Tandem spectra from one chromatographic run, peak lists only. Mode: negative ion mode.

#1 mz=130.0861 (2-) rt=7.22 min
77.987  10 | 77.998  24 | 78.003  9 | 78.010  18 | 78.014  7 | 78.019  10
78.024  13 | 78.033  11 | 90.003  5 | 95.836  5 | 104.932  4 | 110.559  6
110.567  7 | 110.575  7 | 121.862  13 | 121.873  13 | 121.885  17 | 121.896  18
121.913  23 | 121.922  7 | 121.932  5 | 130.086  100

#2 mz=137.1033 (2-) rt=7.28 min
77.985  6 | 77.989  7 | 77.996  12 | 78.001  18 | 78.012  7 | 78.017  9
78.021  24 | 78.030  11 | 78.035  8 | 99.741  6 | 110.614  5 | 110.631  7
121.847  11 | 121.860  9 | 121.869  29 | 121.891  34 | 121.909  16 | 121.926  10
121.936  7 | 129.024  7 | 129.034  8 | 137.104  100

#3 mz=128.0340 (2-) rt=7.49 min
77.988  18 | 77.996  18 | 78.001  37 | 78.004  14 | 78.008  19 | 78.015  27
78.019  17 | 78.024  40 | 78.034  29 | 95.602  15 | 110.292  18 | 121.858  18
121.866  41 | 121.876  12 | 121.883  17 | 121.891  56 | 121.903  16 | 121.911  38
121.922  18 | 121.931  13 | 121.941  14 | 128.034  100

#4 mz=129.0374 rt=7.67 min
54.949  13 | 74.065  16 | 77.989  24 | 78.002  73 | 78.006  26 | 78.014  54
78.024  73 | 78.034  32 | 78.039  16 | 79.873  12 | 102.928  14 | 119.850  13
121.852  30 | 121.861  13 | 121.865  19 | 121.876  63 | 121.890  50 | 121.901  66
121.920  59 | 121.939  37 | 121.962  13 | 129.038  100

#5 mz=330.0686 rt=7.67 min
61.987  93 | 77.969  18 | 77.978  13 | 77.990  32 | 77.997  23 | 78.002  77
78.014  47 | 78.023  79 | 78.033  30 | 78.037  15 | 78.058  17 | 121.848  30
121.870  71 | 121.894  100 | 121.912  60 | 121.930  28 | 121.940  29 | 222.801  25

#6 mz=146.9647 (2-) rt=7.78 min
61.987  100 | 77.973  7 | 77.983  8 | 77.989  9 | 77.998  27 | 78.007  12
78.012  12 | 78.019  13 | 78.024  22 | 78.035  8 | 80.490  5 | 90.055  5
110.679  7 | 121.841  10 | 121.859  9 | 121.869  35 | 121.887  23 | 121.910  28
121.920  12 | 121.933  13 | 155.895  5 | 160.305  6

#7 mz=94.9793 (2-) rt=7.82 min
76.969  100 | 78.000  5 | 78.018  2 | 78.023  4 | 78.034  2 | 94.980  55

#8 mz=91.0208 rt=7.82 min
59.966  21 | 73.911  4 | 74.990  100 | 75.961  9 | 77.977  4 | 77.986  3
77.991  10 | 77.998  11 | 78.004  10 | 78.012  19 | 78.021  17 | 78.031  7
78.036  8 | 78.886  4 | 91.021  12

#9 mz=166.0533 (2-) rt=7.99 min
77.986  1 | 77.991  2 | 78.002  5 | 78.009  2 | 78.014  4 | 78.022  6
78.036  2 | 79.956  52 | 80.964  3 | 110.508  1 | 110.524  1 | 115.854  1
121.848  2 | 121.869  5 | 121.881  2 | 121.891  5 | 121.903  3 | 121.919  5
121.936  2 | 128.909  1 | 166.054  100 | 182.709  1

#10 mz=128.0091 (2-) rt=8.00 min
65.121  18 | 77.988  31 | 77.998  42 | 78.004  51 | 78.013  61 | 78.020  33
78.026  64 | 78.033  30 | 78.037  30 | 93.753  18 | 95.597  28 | 110.286  38
121.848  30 | 121.867  45 | 121.877  28 | 121.886  38 | 121.897  100 | 121.910  33
121.921  59 | 121.935  28 | 128.010  40 | 132.631  17

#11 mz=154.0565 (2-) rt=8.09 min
77.992  31 | 77.999  29 | 78.004  75 | 78.009  40 | 78.012  30 | 78.020  40
78.025  100 | 78.035  42 | 78.044  20 | 105.050  29 | 110.723  23 | 110.730  42
110.738  37 | 121.846  22 | 121.856  33 | 121.869  59 | 121.881  53 | 121.893  89
121.910  66 | 121.922  83 | 121.939  35 | 154.057  46

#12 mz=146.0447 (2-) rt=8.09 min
74.024  100 | 77.993  23 | 78.005  31 | 78.012  30 | 78.017  23 | 78.027  44
78.037  20 | 84.044  41 | 93.752  14 | 98.023  43 | 104.034  16 | 110.469  20
110.477  21 | 116.034  32 | 121.855  16 | 121.869  22 | 121.880  37 | 121.893  53
121.904  36 | 121.923  38 | 121.941  21 | 146.045  14

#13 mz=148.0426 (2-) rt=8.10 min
77.978  20 | 77.986  18 | 77.991  31 | 77.998  35 | 78.004  55 | 78.011  35
78.021  61 | 78.027  26 | 78.031  43 | 78.037  24 | 95.454  23 | 110.120  32
121.846  23 | 121.856  19 | 121.870  68 | 121.887  26 | 121.895  100 | 121.905  27
121.917  81 | 121.936  38 | 128.438  16 | 128.448  22

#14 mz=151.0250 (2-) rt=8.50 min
65.998  2 | 75.877  1 | 77.989  3 | 77.997  2 | 78.002  7 | 78.009  3
78.014  6 | 78.024  8 | 78.034  3 | 78.039  2 | 95.724  2 | 108.019  32
110.420  2 | 110.429  2 | 121.848  3 | 121.873  8 | 121.887  3 | 121.896  10
121.917  8 | 126.030  3 | 128.806  2 | 151.025  100

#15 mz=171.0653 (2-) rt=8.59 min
77.987  6 | 77.997  11 | 78.003  6 | 78.008  6 | 78.013  7 | 78.021  19
78.030  7 | 78.035  10 | 96.959  25 | 110.450  6 | 121.844  6 | 121.853  7
121.864  10 | 121.875  14 | 121.884  8 | 121.896  19 | 121.910  17 | 121.927  7
121.936  8 | 127.075  100 | 128.829  6 | 171.066  18

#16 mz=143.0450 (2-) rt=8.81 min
77.990  25 | 78.000  58 | 78.006  19 | 78.011  21 | 78.016  26 | 78.025  62
78.029  22 | 78.037  34 | 84.008  35 | 87.055  89 | 110.724  28 | 115.050  100
121.849  21 | 121.867  51 | 121.879  33 | 121.887  45 | 121.900  54 | 121.906  19
121.914  53 | 121.925  27 | 121.940  32 | 125.035  23

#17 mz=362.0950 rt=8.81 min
77.991  13 | 78.003  34 | 78.008  7 | 78.016  27 | 78.021  9 | 78.026  32
78.032  12 | 78.037  7 | 78.043  9 | 103.856  7 | 121.855  9 | 121.870  14
121.880  14 | 121.895  36 | 121.907  27 | 121.926  22 | 121.945  12 | 128.009  100
155.133  7 | 211.216  28 | 237.172  6 | 357.406  10

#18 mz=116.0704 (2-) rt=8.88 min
77.990  19 | 77.994  16 | 78.000  25 | 78.006  21 | 78.012  25 | 78.021  19
78.026  46 | 78.035  17 | 95.973  10 | 110.686  12 | 110.700  11 | 110.708  11
110.718  12 | 116.071  100 | 121.831  12 | 121.855  18 | 121.867  18 | 121.877  51
121.899  53 | 121.916  43 | 121.933  11 | 121.943  13

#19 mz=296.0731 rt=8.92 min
61.987  100 | 77.992  7 | 78.000  25 | 78.005  9 | 78.009  7 | 78.013  22
78.024  32 | 78.035  15 | 78.057  7 | 121.848  9 | 121.873  31 | 121.889  12
121.900  26 | 121.920  25 | 121.940  10 | 121.984  6 | 128.994  8 | 140.100  5
182.807  6 | 182.825  7 | 203.936  6 | 212.130  19

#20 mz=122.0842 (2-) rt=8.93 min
54.170  12 | 77.983  17 | 77.988  28 | 77.993  30 | 77.998  23 | 78.002  68
78.012  38 | 78.020  50 | 78.024  66 | 78.032  32 | 78.036  39 | 95.626  16
103.616  16 | 110.316  22 | 110.324  30 | 110.364  14 | 119.091  13 | 122.085  100
128.674  20 | 128.685  15

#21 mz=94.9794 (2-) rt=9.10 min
76.969  100 | 78.004  3 | 78.015  2 | 94.980  55

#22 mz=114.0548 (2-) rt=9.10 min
65.625  5 | 73.823  6 | 75.527  5 | 77.967  6 | 77.992  12 | 77.997  6
78.002  28 | 78.007  5 | 78.014  22 | 78.023  20 | 78.032  7 | 78.037  14
110.277  14 | 110.341  5 | 114.055  100 | 121.849  7 | 121.869  18 | 121.880  11
121.892  22 | 121.903  15 | 121.919  30 | 121.937  6

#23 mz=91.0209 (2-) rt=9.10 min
57.430  2 | 59.966  15 | 72.647  2 | 74.990  75 | 75.961  5 | 77.982  4
77.994  6 | 78.004  17 | 78.016  12 | 78.024  10 | 78.030  7 | 78.038  5
83.427  3 | 91.021  9 | 93.000  100 | 95.333  4 | 103.779  3 | 109.977  7

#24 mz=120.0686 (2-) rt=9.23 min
71.682  6 | 77.976  10 | 77.987  15 | 77.996  25 | 78.006  14 | 78.012  13
78.015  6 | 78.019  24 | 78.032  18 | 78.044  6 | 110.510  9 | 110.519  7
120.069  100 | 121.849  14 | 121.869  34 | 121.888  25 | 121.905  12 | 121.913  40
121.939  19 | 123.654  6 | 128.898  9 | 139.609  6

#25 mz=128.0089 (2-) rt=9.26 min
61.079  11 | 77.981  13 | 77.986  23 | 77.993  18 | 77.997  25 | 78.002  51
78.013  50 | 78.021  40 | 78.027  17 | 78.035  29 | 93.748  15 | 110.769  30
121.846  20 | 121.859  18 | 121.867  35 | 121.880  41 | 121.888  30 | 121.900  43
121.909  14 | 121.916  59 | 121.942  21 | 128.009  100

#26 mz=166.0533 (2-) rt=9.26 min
77.988  2 | 77.999  5 | 78.011  5 | 78.020  3 | 78.025  4 | 78.034  3
79.956  53 | 80.964  3 | 93.746  2 | 95.639  1 | 110.331  2 | 121.852  2
121.864  2 | 121.875  5 | 121.887  2 | 121.898  5 | 121.907  1 | 121.916  6
121.932  2 | 128.682  1 | 128.692  1 | 166.054  100

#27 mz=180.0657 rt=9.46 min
72.008  14 | 74.023  2 | 77.979  2 | 77.990  3 | 78.002  8 | 78.014  5
78.023  6 | 78.028  3 | 78.037  3 | 93.033  17 | 119.049  26 | 121.854  2
121.878  7 | 121.889  4 | 121.900  6 | 121.918  9 | 121.927  3 | 121.936  2
128.875  2 | 134.060  2 | 163.039  64 | 180.066  100

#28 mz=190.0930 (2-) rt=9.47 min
75.012  15 | 77.027  5 | 78.000  9 | 78.006  6 | 78.014  11 | 78.018  5
78.025  12 | 78.029  4 | 78.036  4 | 95.584  4 | 99.054  13 | 110.269  5
121.876  12 | 121.891  11 | 121.902  7 | 121.912  9 | 121.923  4 | 121.931  4
127.076  29 | 128.612  4 | 172.069  62 | 190.093  100

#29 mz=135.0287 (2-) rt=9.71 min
59.013  7 | 75.008  100 | 77.964  8 | 77.976  9 | 77.986  15 | 77.996  25
78.002  23 | 78.012  28 | 78.019  29 | 78.025  15 | 78.032  21 | 95.695  10
110.396  9 | 121.052  7 | 121.850  11 | 121.869  43 | 121.891  52 | 121.917  34
121.931  13 | 121.940  11 | 128.765  10 | 135.029  43

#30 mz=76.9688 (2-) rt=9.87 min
54.182  1 | 59.966  4 | 76.969  100 | 93.749  1 | 94.980  46

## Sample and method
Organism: Mus musculus
Mass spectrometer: Thermo Q Exactive HF hybrid Orbitrap
Study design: Mouse pancreatic cancer cells were treated with the glutamine antagonist DON, its pro-drug DRP-104, or vehicle to study effects on cellular metabolism. The design compares treated and vehicle cells by untargeted HILIC LC-MS metabolomics.
Material: cultured cells
Treatment: DON (6-diazo-5-oxo-L-norleucine)
Sample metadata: chromatography: HILIC; SeQuant ZIC- pHILIC (150 x 2.1mm, 5um)
Project: Targeting Pancreatic Cancer Metabolic Dependencies through Glutamine Antagonism.
